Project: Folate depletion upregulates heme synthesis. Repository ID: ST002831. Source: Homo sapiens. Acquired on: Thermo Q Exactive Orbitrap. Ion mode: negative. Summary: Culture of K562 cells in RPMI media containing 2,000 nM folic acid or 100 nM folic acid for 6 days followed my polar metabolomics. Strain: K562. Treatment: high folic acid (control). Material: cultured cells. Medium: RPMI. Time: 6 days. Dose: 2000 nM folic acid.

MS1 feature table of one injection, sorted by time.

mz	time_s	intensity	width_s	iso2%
171.030	528	8.4e4	13	-
139.004	528	8.2e4	9	-
157.011	528	8.1e4	9	-
411.165	529	2.6e5	9	-
328.116	530	6.0e5	11	-
152.996	530	5.2e5	13	-
78.959	530	4.0e5	11	-
211.001	530	4.0e5	15	-
125.001	530	3.3e5	9	-
316.116	530	2.4e5	12	15
230.019	530	2.1e5	10	-
300.085	530	1.7e5	12	-
213.017	530	1.7e5	13	-
513.198	530	1.7e5	10	-
199.170	530	1.7e5	62	-
387.154	530	1.6e5	9	-
182.993	530	1.3e5	13	-
167.011	530	1.2e5	13	-
72.993	530	9.3e4	22	-
422.143	531	1.8e5	9	-
258.061	531	1.2e5	22	-
177.040	532	5.5e5	15	-
382.550	532	4.5e5	16	-
766.112	532	2.8e5	15	-
241.072	532	2.1e5	11	-
436.159	532	1.9e5	14	-
244.046	532	1.9e5	22	-
166.054	532	1.8e5	56	-
115.040	532	1.3e5	32	-
294.082	532	1.1e5	23	-
226.964	532	9.6e4	9	-
222.062	532	9.0e4	10	-
369.084	533	4.0e5	8	-
699.229	533	1.6e5	9	-
536.100	533	1.2e5	10	-
338.078	534	7.4e5	10	-
381.084	534	5.1e5	12	-
199.025	534	4.1e5	30	-
330.027	534	2.6e5	9	-
88.040	534	2.4e5	17	-
98.001	534	1.5e5	13	-
111.020	534	1.3e5	15	-
368.088	534	1.2e5	8	-
411.095	534	1.1e5	10	39
310.114	534	1.1e5	13	-
220.179	534	1.1e5	32	-
384.154	534	1.0e5	8	-
331.031	534	9.6e4	22	-
93.034	534	8.4e4	13	-
300.017	536	8.4e5	11	-
199.036	536	8.0e5	17	-
365.053	536	1.7e5	9	-
393.030	536	1.5e5	9	-
207.002	536	1.5e5	15	-
269.014	536	1.4e5	6	-
295.042	536	1.3e5	12	-
380.088	536	1.0e5	15	-
352.093	538	7.4e5	12	-
233.030	538	4.5e5	19	-
299.020	538	1.8e5	12	-
279.069	538	1.3e5	6	-
336.074	538	1.0e5	13	-
351.074	539	6.8e5	28	-
169.014	539	5.6e5	17	-
351.093	539	2.7e5	13	-
166.998	539	2.2e5	17	-
145.014	539	2.0e5	15	-
193.035	539	1.7e5	15	-
100.985	539	1.7e5	30	-
265.056	539	1.3e5	15	-
242.979	539	8.9e4	12	-
334.070	539	8.2e4	11	-
307.084	540	1.3e5	8	-
288.036	541	8.4e5	13	-
262.056	541	5.9e5	12	-
192.051	541	4.8e5	11	-
395.100	541	3.5e5	10	-
218.030	541	3.5e5	11	-
344.043	541	3.4e5	11	-
242.030	541	3.3e5	12	-
76.970	541	3.1e5	218	-
321.083	541	2.8e5	12	-
189.040	541	2.5e5	15	-
245.041	541	2.1e5	12	-
131.035	541	2.1e5	39	-
234.062	541	1.8e5	13	-
317.062	541	1.8e5	13	-
275.088	541	1.5e5	20	-
321.046	541	1.4e5	15	-
155.046	541	1.4e5	22	-
201.040	541	1.3e5	17	-
303.035	541	1.3e5	15	-
96.977	541	1.3e5	60	-
325.068	541	1.2e5	13	-
418.071	541	1.2e5	9	-
323.063	541	1.1e5	14	-
335.062	541	1.1e5	14	-
329.015	541	1.0e5	13	-
219.051	541	9.8e4	22	-
343.047	541	8.2e4	8	-
419.067	542	4.0e5	11	-
366.109	542	3.2e5	10	-
425.111	542	1.3e5	12	-
301.056	542	8.5e4	16	-
101.024	543	5.5e5	28	-
179.056	543	5.5e5	26	-
503.142	543	5.3e5	10	-
161.045	543	4.7e5	13	-
239.003	543	3.5e5	14	-
275.053	543	2.5e5	10	-
227.031	543	2.2e5	10	-
119.035	543	2.1e5	19	-
168.043	543	2.0e5	11	-
351.110	543	1.4e5	9	-
283.029	543	1.4e5	19	-
362.036	543	1.3e5	11	-
502.145	543	1.2e5	10	-
235.057	543	1.1e5	11	-
124.988	543	1.1e5	26	-
373.041	543	1.1e5	22	-
87.045	543	1.0e5	54	-
115.003	543	1.0e5	13	-
266.088	543	9.8e4	14	-
238.007	543	9.8e4	11	-
154.014	543	9.7e4	13	-
287.041	543	8.9e4	16	-
263.040	544	3.7e5	13	-
377.063	544	3.7e5	11	-
274.020	544	2.4e5	9	-
287.052	544	2.4e5	13	-
378.068	544	2.4e5	43	-
379.069	544	1.7e5	14	-
333.046	544	1.7e5	21	-
427.126	544	1.3e5	9	-
261.025	544	1.0e5	14	-
238.035	544	9.0e4	14	-
114.019	545	7.4e5	6	-
318.047	545	5.7e5	11	-
348.057	545	5.4e5	11	-
282.061	545	5.3e5	13	-
317.051	545	4.9e5	12	17
343.031	545	4.8e5	15	-
197.009	545	4.5e5	34	-
171.041	545	3.9e5	15	-
248.041	545	3.8e5	11	-
336.057	545	3.4e5	12	-
274.056	545	2.8e5	17	-
172.025	545	2.8e5	13	-
159.030	545	2.6e5	22	-
290.051	545	2.5e5	13	-
250.057	545	2.5e5	11	-
306.047	545	2.4e5	10	-
246.062	545	2.4e5	12	-
143.035	545	2.3e5	28	-
351.057	545	2.1e5	10	-
257.030	545	2.0e5	9	-
684.087	545	1.9e5	10	-
842.170	545	1.9e5	11	-
698.081	545	1.9e5	11	42
255.062	545	1.6e5	9	-
396.078	545	1.5e5	13	-
386.073	545	1.4e5	13	-
576.031	545	1.4e5	11	27
231.098	545	1.4e5	10	-
562.036	545	1.4e5	11	-
401.056	545	1.3e5	11	-
95.014	545	1.3e5	26	-
919.207	545	1.3e5	11	-
241.083	545	1.3e5	10	-
204.051	545	1.2e5	15	-
125.024	545	1.2e5	22	-
235.046	545	1.2e5	21	-
300.036	545	1.2e5	13	-
176.056	545	1.1e5	15	-
417.068	545	1.1e5	13	-
258.025	545	1.1e5	10	-
174.041	545	1.1e5	17	-
112.004	545	1.1e5	19	-
206.067	545	1.0e5	15	-
720.063	545	1.0e5	11	-
158.534	545	1.0e5	9	-
309.046	545	9.9e4	23	-
307.033	545	9.8e4	10	-
230.030	545	9.7e4	17	-
360.057	545	9.4e4	11	-
264.072	545	8.9e4	22	-
329.062	545	8.7e4	13	-
276.072	545	8.5e4	14	-
149.045	545	8.2e4	22	-
362.073	546	2.9e5	11	-
373.053	546	2.3e5	12	-
427.100	546	2.1e5	10	-
257.041	546	1.1e5	14	-
241.012	546	1.0e5	12	-
304.067	547	7.4e5	13	-
165.019	547	5.0e5	24	-
121.029	547	3.7e5	37	-
297.073	547	3.3e5	9	-
249.061	547	2.9e5	18	-
407.094	547	2.7e5	13	-
171.030	547	2.4e5	11	-
256.046	547	2.4e5	13	-
303.083	547	1.7e5	14	-
144.030	547	1.5e5	22	-
301.020	547	1.3e5	25	-
276.036	547	1.3e5	13	-
259.057	547	1.1e5	9	-
339.057	547	1.0e5	24	-
231.014	547	9.0e4	12	-
382.104	548	6.2e5	9	-
662.604	548	1.5e5	11	-
369.084	548	1.2e5	10	-
218.067	549	8.0e5	13	-
325.125	549	7.5e5	8	-
338.078	549	6.5e5	10	-
73.569	549	3.2e5	13	-
830.156	549	2.7e5	9	-
73.568	549	2.3e5	13	-
186.040	549	1.5e5	15	-
341.063	549	1.4e5	11	-
443.121	549	1.1e5	6	-
247.093	549	1.0e5	14	-
200.020	549	9.6e4	15	-
286.056	549	9.5e4	14	-
168.030	549	9.3e4	19	-
481.164	549	8.2e4	6	-
402.165	550	2.2e5	10	-
320.062	550	2.2e5	14	-
217.046	551	8.1e5	13	-
145.055	551	7.0e5	6	-
364.052	551	6.5e5	12	-
808.174	551	4.8e5	9	-
145.070	551	3.4e5	13	-
398.099	551	2.5e5	8	-
475.147	551	2.0e5	6	-
203.020	551	1.8e5	15	-
299.025	551	1.5e5	9	-
239.019	551	1.4e5	16	-
665.110	551	1.0e5	13	-
109.041	554	8.5e5	13	-
201.019	554	6.5e5	13	-
354.056	554	5.7e5	9	-
282.025	554	4.8e5	9	-
125.036	554	4.4e5	11	-
70.030	554	3.8e5	9	-
316.067	554	3.4e5	10	-
114.015	554	3.4e5	9	-
382.063	554	3.2e5	6	-
329.078	554	3.2e5	10	-
101.072	554	3.1e5	13	-
121.041	554	2.9e5	24	-
344.062	554	1.7e5	11	-
299.041	554	1.2e5	13	-
516.089	554	1.1e5	6	-
188.020	554	1.1e5	19	-
183.018	554	1.1e5	11	-
168.015	554	1.0e5	11	-
849.118	556	5.8e5	13	-
871.100	556	2.3e5	9	-
374.054	556	1.4e5	13	-
557.033	556	1.1e5	8	-
214.048	556	1.0e5	9	-
443.107	556	8.5e4	11	-
93.034	556	8.4e4	15	-
186.012	558	6.7e5	13	-
185.936	558	2.1e5	11	-
113.987	558	1.7e5	11	-
410.973	558	1.4e5	10	-
241.962	558	1.4e5	14	-
114.056	558	1.3e5	11	-
170.046	558	1.2e5	15	-
370.021	558	1.1e5	10	-
114.005	558	1.0e5	13	-
98.025	560	6.4e5	17	-
597.975	560	4.4e5	10	5
190.036	560	4.3e5	15	-
113.012	560	4.3e5	13	-
85.017	560	3.9e5	13	-
187.002	560	3.7e5	13	-
115.017	560	3.3e5	15	-
603.992	560	3.2e5	10	10
245.971	560	3.1e5	13	-
333.001	560	2.7e5	9	-
102.020	560	1.9e5	15	-
330.027	560	1.8e5	16	-
74.025	560	1.3e5	21	-
115.999	560	1.2e5	13	-
581.998	560	1.2e5	10	-
84.009	560	1.2e5	21	-
541.994	560	9.0e4	8	-
132.043	560	8.3e4	9	-
207.986	562	5.6e5	15	-
114.023	562	4.2e5	15	-
231.062	562	3.8e5	10	-
114.025	562	2.2e5	13	-
355.042	562	1.5e5	17	-
95.025	562	1.5e5	11	-
283.057	562	1.4e5	18	-
340.040	562	1.4e5	11	-
249.055	562	1.0e5	12	-
302.099	562	1.0e5	11	-
125.996	562	8.6e4	11	-
292.067	563	3.2e5	14	-
226.036	564	7.6e5	15	-
188.056	564	6.9e5	13	-
161.045	564	6.5e5	13	-
217.035	564	5.0e5	17	-
153.028	564	2.4e5	13	-
158.022	564	1.8e5	15	-
140.035	564	1.1e5	24	-
101.061	564	1.1e5	56	-
268.046	564	1.0e5	15	-
259.009	564	1.0e5	7	-
537.051	564	8.5e4	9	-
431.091	565	2.4e5	7	-
134.046	566	6.0e5	15	-
515.070	566	5.8e5	8	-
141.019	566	1.8e5	17	-
261.073	566	1.8e5	12	-
153.035	566	1.7e5	6	-
303.026	566	1.4e5	11	-
531.034	566	1.0e5	10	-
168.082	566	1.0e5	37	-
315.035	566	8.1e4	10	-
185.009	569	2.6e5	15	-
196.025	569	8.7e4	9	-
88.004	569	8.2e4	19	-
278.056	570	3.8e5	5	-
129.541	571	5.6e5	13	-
344.023	571	5.2e5	11	-
135.541	571	4.3e5	13	-
287.040	571	2.9e5	9	-
153.067	571	2.7e5	13	-
153.532	571	2.6e5	11	-
177.034	571	2.3e5	15	-
163.025	571	1.9e5	11	-
213.040	571	1.8e5	13	-
228.099	571	1.7e5	13	-
210.088	571	1.4e5	13	-
657.126	571	1.4e5	11	-
260.088	571	1.2e5	9	-
363.056	571	1.1e5	16	-
172.958	571	1.0e5	11	-
233.154	571	9.7e4	6	-
969.190	571	9.2e4	11	-
330.054	571	9.0e4	11	-
257.030	571	8.5e4	17	-
288.066	572	7.1e5	13	5
274.057	572	4.6e5	14	-
254.078	572	3.2e5	12	-
651.109	572	2.1e5	12	15
369.987	572	1.0e5	13	-
157.014	573	7.5e5	21	-
237.545	573	4.2e5	11	-
76.521	573	3.6e5	13	-
143.046	573	3.2e5	15	-
306.105	573	2.2e5	8	-
197.057	573	2.2e5	13	-
306.218	573	2.0e5	14	-
179.046	573	2.0e5	15	-
367.991	573	2.0e5	12	-
185.057	573	1.7e5	13	-
306.042	573	1.5e5	12	-
160.007	573	1.5e5	15	-
189.040	573	1.4e5	15	-
220.178	573	1.4e5	17	-
171.077	573	1.3e5	11	-
141.067	573	1.3e5	13	-
233.030	573	1.3e5	18	-
262.086	573	1.2e5	12	-
297.025	573	1.0e5	9	-
344.033	573	9.6e4	13	-
306.062	574	7.0e5	11	-
348.058	575	4.0e5	12	-
306.100	575	3.6e5	15	-
272.041	575	2.5e5	42	-
329.062	575	2.5e5	14	-
183.030	575	2.4e5	13	-
273.024	575	2.2e5	8	-
219.051	575	2.2e5	11	-
263.041	575	2.1e5	16	-
111.020	575	1.9e5	13	-
306.225	575	1.6e5	8	-
314.051	575	1.5e5	15	-
289.056	575	1.4e5	11	-
265.056	575	1.3e5	16	-
213.004	575	1.2e5	11	-
215.056	575	1.1e5	8	-
296.041	575	1.1e5	8	-
475.048	575	1.1e5	6	-
480.104	575	1.0e5	8	-
298.056	576	2.0e5	28	-
321.047	576	8.6e4	14	-
173.020	577	6.7e5	11	-
370.042	577	5.2e5	12	-
521.132	577	4.2e5	7	-
302.052	577	3.9e5	11	-
134.047	577	3.7e5	19	-
796.230	577	3.7e5	8	-
146.037	577	3.6e5	13	-
